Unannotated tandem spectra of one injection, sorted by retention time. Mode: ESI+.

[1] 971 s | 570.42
227.2005(100), 133.0860(72), 173.0598(31), 167.0704(19), 228.2039(16), 177.1124(16), 175.0756(15), 243.1011(14), 215.1069(10), 169.1008(10)

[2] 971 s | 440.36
113.0600(100), 133.0860(27), 105.0339(18), 277.1796(9), 249.1848(9), 114.0633(7), 175.0755(6), 173.0597(6), 177.1122(5), 367.2115(5)

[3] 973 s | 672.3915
113.0601(100), 133.0860(29), 105.0339(22), 173.0597(16), 197.1174(7), 114.0633(7), 239.1279(7), 179.1065(6), 167.0705(6), 175.0757(6)

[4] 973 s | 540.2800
113.0601(100), 173.0598(92), 133.0860(33), 227.2004(15), 174.0630(11), 167.0703(10), 199.1694(10), 285.1117(9), 217.0860(8), 177.1126(8)

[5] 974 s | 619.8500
133.0860(100), 173.0597(66), 239.1273(32), 177.1123(25), 197.1172(25), 285.1118(25), 167.0705(25), 175.0755(23), 179.1064(23), 241.1426(17)

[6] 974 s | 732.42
367.2118(100), 173.0599(44), 239.1278(31), 277.1803(31), 730.5315(26), 177.1123(25), 167.0707(25), 255.1383(24), 305.1765(23), 323.1867(19)

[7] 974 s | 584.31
173.0598(100), 133.0861(48), 217.0859(32), 227.2006(16), 174.0632(12), 177.1125(12), 167.0706(12), 239.1275(12), 353.1567(11), 197.1173(11)

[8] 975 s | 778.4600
367.2115(100), 277.1800(33), 368.2148(24), 249.1850(21), 173.0598(19), 323.1858(17), 259.1694(14), 305.1760(13), 295.1908(12), 239.1278(12)

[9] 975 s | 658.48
227.2006(100), 173.0599(26), 167.0707(16), 177.1124(16), 228.2039(15), 175.0757(14), 197.1175(13), 239.1278(12), 179.1067(12), 241.1426(11)

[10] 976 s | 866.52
367.2115(100), 277.1802(28), 368.2149(23), 249.1851(16), 323.1859(15), 239.1277(14), 259.1694(13), 241.1416(11), 305.1763(10), 295.1913(10)

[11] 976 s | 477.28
113.0600(100), 133.0860(29), 105.0339(20), 285.1117(9), 173.0595(9), 114.0633(7), 177.1122(6), 243.1016(6), 241.0857(6), 151.0755(5)

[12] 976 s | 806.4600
367.2114(100), 368.2148(27), 277.1801(27), 173.0599(23), 249.1849(18), 177.1126(14), 259.1695(14), 167.0706(11), 239.1275(11), 175.0759(10)

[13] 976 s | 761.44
367.2119(100), 173.0599(43), 277.1805(34), 239.1283(25), 177.1127(25), 368.2151(25), 175.0758(23), 249.1852(20), 241.1420(20), 167.0707(20)

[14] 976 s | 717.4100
367.2119(100), 173.0599(80), 239.1275(60), 177.1122(47), 167.0703(40), 241.1421(40), 197.1172(40), 175.0755(38), 179.1067(37), 277.1812(32)

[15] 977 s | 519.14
113.0600(100), 133.0860(37), 299.0615(30), 173.0596(13), 243.1013(12), 175.0755(10), 177.1124(9), 167.0556(8), 287.1270(8), 344.9759(7)

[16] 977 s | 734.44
367.2119(100), 173.0600(32), 277.1804(30), 239.1283(26), 305.1762(25), 368.2152(25), 255.1384(19), 323.1866(19), 177.1125(19), 167.0708(18)

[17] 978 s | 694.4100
173.0600(100), 241.1431(72), 239.1279(67), 197.1174(62), 413.1958(51), 179.1068(50), 177.1124(48), 167.0708(45), 175.0758(45), 367.2142(38)

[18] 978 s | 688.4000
173.0600(100), 255.1383(83), 367.2122(82), 239.1278(55), 167.0704(55), 197.1174(53), 177.1123(51), 241.1428(50), 327.1591(48), 175.0758(46)

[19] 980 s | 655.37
113.0601(100), 133.0861(27), 105.0340(22), 173.0598(10), 114.0633(7), 175.0756(6), 167.0705(6), 179.1066(5), 197.1174(5), 177.1123(5)

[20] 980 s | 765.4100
173.0599(100), 177.1124(71), 167.0706(65), 175.0756(51), 239.1277(47), 179.1067(40), 241.1424(38), 367.2135(37), 197.1173(37), 169.1014(32)

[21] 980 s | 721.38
173.0600(100), 167.0708(60), 177.1124(58), 239.1280(56), 175.0759(51), 197.1175(44), 241.1428(44), 179.1068(42), 153.0912(36), 169.1015(34)

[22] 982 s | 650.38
173.0598(100), 197.1173(88), 241.1431(86), 239.1275(76), 179.1067(68), 177.1123(50), 175.0756(48), 151.1118(48), 285.1117(45), 167.0706(44)

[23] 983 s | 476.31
113.0601(100), 133.0861(38), 105.0340(27), 173.0597(10), 243.1015(8), 177.1122(8), 175.0755(7), 114.0634(6), 287.1274(6), 285.1118(5)

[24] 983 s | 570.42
227.2005(100), 133.0861(56), 173.0598(23), 228.2039(16), 167.0705(16), 177.1124(13), 175.0756(11), 179.1066(10), 197.1174(9), 243.1012(8)

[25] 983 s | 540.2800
113.0601(100), 173.0598(72), 133.0861(32), 227.2005(15), 217.0860(15), 199.1694(12), 167.0702(10), 174.0632(9), 175.0760(8), 177.1124(7)

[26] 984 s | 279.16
179.0001(100), 149.0234(96), 160.9895(48), 136.9532(17), 118.9428(17), 150.0267(9), 180.0026(7), 113.0601(5), 177.0049(5), 226.8935(4)

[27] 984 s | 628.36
133.0861(100), 173.0599(65), 197.1171(39), 179.1067(33), 239.1274(33), 241.1429(30), 177.1122(28), 285.1117(28), 167.0706(28), 227.2006(27)

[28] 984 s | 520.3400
113.0601(100), 133.0861(33), 299.0617(21), 243.1016(15), 173.0598(10), 287.1277(9), 177.1125(9), 393.1903(7), 167.0557(7), 175.0755(7)

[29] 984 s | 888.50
285.1118(100), 241.1430(92), 239.1276(89), 217.0860(68), 255.1383(54), 197.1172(50), 241.0862(46), 211.1483(42), 257.1167(35), 251.1089(35)

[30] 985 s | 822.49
367.2116(100), 277.1801(26), 368.2148(22), 173.0598(21), 323.1861(16), 239.1276(15), 249.1850(13), 177.1124(13), 259.1693(12), 305.1760(12)

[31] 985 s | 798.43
173.0599(100), 251.1073(63), 239.1276(46), 255.1381(36), 177.1124(33), 764.4347(32), 241.1430(29), 175.0756(29), 279.1014(26), 167.0707(24)

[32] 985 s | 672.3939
113.0601(100), 133.0860(29), 105.0339(22), 173.0597(12), 197.1174(6), 239.1280(6), 114.0633(6), 179.1066(6), 175.0755(6), 167.0705(6)

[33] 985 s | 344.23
98.9846(100), 174.9922(37), 89.0603(19), 133.0860(14), 176.9891(8), 113.0600(5), 250.9999(5), 252.9969(3), 177.1121(3), 87.0446(2)

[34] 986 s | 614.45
227.2005(100), 133.0861(41), 173.0598(18), 228.2039(17), 177.1124(11), 167.0704(11), 179.1068(9), 197.1174(9), 175.0757(9), 239.1278(7)

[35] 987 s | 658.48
227.2007(100), 173.0599(26), 228.2040(17), 167.0707(15), 177.1125(14), 175.0757(12), 197.1176(12), 239.1280(11), 179.1067(11), 241.1427(10)

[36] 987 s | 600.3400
133.0861(100), 173.0598(48), 197.1172(30), 167.0705(29), 177.1124(26), 179.1068(23), 175.0756(23), 151.1117(22), 171.1380(21), 239.1275(20)

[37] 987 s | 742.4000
175.0757(100), 173.0600(81), 219.1016(59), 177.1125(44), 241.1430(43), 167.0705(41), 239.1281(40), 179.1068(36), 225.1110(36), 197.1175(35)

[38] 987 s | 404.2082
105.0703(100), 121.0651(55), 69.0343(18), 113.0601(12), 106.0737(9), 129.0549(8), 93.0705(7), 89.0603(7), 111.0445(6), 147.0653(5)

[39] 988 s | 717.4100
113.0601(100), 133.0861(27), 105.0340(19), 367.2115(17), 173.0598(10), 277.1801(7), 114.0634(7), 249.1851(6), 175.0757(5), 177.1124(5)

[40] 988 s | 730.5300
730.5315(100), 173.0599(96), 712.5208(62), 167.0707(53), 177.1124(51), 239.1278(50), 175.0758(50), 197.1174(39), 179.1067(35), 241.1425(34)

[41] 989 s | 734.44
367.2113(100), 277.1798(33), 368.2147(24), 249.1849(23), 323.1858(18), 295.1906(15), 259.1691(12), 173.0597(10), 305.1753(10), 278.1830(6)

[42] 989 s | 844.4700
173.0598(100), 133.0861(53), 239.1268(22), 241.1430(21), 217.0860(18), 255.1382(16), 285.1117(14), 174.0632(14), 197.1173(14), 175.0757(13)

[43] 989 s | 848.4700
243.1014(100), 285.1118(53), 287.1273(49), 241.1438(39), 177.1124(37), 197.0964(36), 175.0757(35), 367.2123(33), 239.1279(31), 241.0862(28)

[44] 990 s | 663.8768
113.0601(100), 133.0861(27), 105.0340(26), 173.0598(15), 114.0633(7), 175.0757(6), 239.1273(6), 179.1066(6), 197.1173(5), 167.0706(5)

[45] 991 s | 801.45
173.0600(100), 241.1431(41), 255.1382(33), 239.1279(32), 285.1120(31), 175.0759(30), 197.1175(27), 177.1124(26), 167.0708(22), 241.0864(22)

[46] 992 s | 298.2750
89.0603(100), 95.0861(79), 69.0707(76), 81.0705(74), 83.0862(72), 57.0707(63), 97.1017(62), 283.0299(59), 109.1016(55), 71.0863(53)

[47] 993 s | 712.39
251.1074(100), 173.0599(81), 159.0442(68), 279.1017(46), 255.1380(31), 239.1274(31), 175.0757(31), 167.0705(29), 177.1123(28), 241.1425(26)

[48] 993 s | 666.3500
251.1070(100), 173.0598(82), 159.0441(62), 279.1014(52), 359.0283(35), 177.1126(35), 167.0703(34), 255.1380(34), 395.1839(34), 323.1638(32)

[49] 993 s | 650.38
173.0598(100), 239.1271(50), 197.1172(48), 241.1434(45), 175.0757(45), 177.1123(43), 179.1068(39), 167.0707(36), 151.1118(31), 159.0442(24)

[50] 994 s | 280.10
179.0002(100), 149.0234(75), 160.9896(42), 118.9429(18), 136.9533(15), 150.0267(7), 180.0026(7), 97.1017(5), 83.0862(5), 95.0861(5)

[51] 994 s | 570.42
227.2006(100), 133.0861(47), 173.0598(21), 228.2039(17), 167.0705(16), 177.1124(13), 175.0758(11), 197.1175(9), 179.1067(9), 239.1278(8)

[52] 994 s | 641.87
133.0861(100), 173.0598(59), 227.2006(50), 197.1171(32), 239.1274(31), 175.0757(27), 179.1067(27), 177.1122(27), 167.0707(27), 241.1430(24)

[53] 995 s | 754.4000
173.0599(100), 251.1073(66), 159.0442(46), 239.1277(34), 279.1017(30), 255.1381(27), 177.1124(23), 175.0756(22), 167.0707(20), 241.1426(19)

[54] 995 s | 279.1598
179.0001(100), 149.0233(78), 160.9895(52), 118.9429(48), 136.9533(45), 57.0707(13), 150.0266(8), 90.9482(7), 180.0025(6), 177.0049(5)

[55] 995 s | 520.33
113.0601(100), 133.0861(40), 299.0616(36), 173.0597(13), 167.0556(11), 300.0622(11), 175.0756(9), 177.1124(9), 344.9760(9), 243.1017(9)

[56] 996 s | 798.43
173.0599(100), 239.1273(28), 217.0861(20), 255.1381(18), 241.1431(16), 165.0912(15), 177.1123(10), 197.1172(10), 175.0758(9), 167.0704(9)

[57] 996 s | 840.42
173.0598(100), 239.1272(81), 177.1123(46), 217.0860(39), 175.0757(38), 241.1427(37), 179.1066(26), 197.1172(26), 209.1171(22), 195.0806(18)

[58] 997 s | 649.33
173.0599(100), 251.1078(67), 159.0442(65), 239.1276(57), 175.0757(54), 167.0707(48), 177.1123(45), 197.1174(40), 179.1067(36), 241.1427(34)

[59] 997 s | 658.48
227.2005(100), 173.0598(24), 167.0706(18), 228.2040(17), 175.0756(14), 177.1124(12), 197.1174(12), 239.1277(12), 179.1067(11), 241.1429(10)

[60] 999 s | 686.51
173.0600(100), 686.5054(70), 175.0758(52), 239.1280(49), 167.0706(48), 668.4951(45), 177.1124(45), 197.1175(38), 179.1068(37), 227.2007(35)

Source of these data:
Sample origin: Theonella swinhoei
Acquired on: Q Exactive
Preparation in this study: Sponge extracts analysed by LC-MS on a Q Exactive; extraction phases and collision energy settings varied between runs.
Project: Theonella swinhoei (white chemotype)
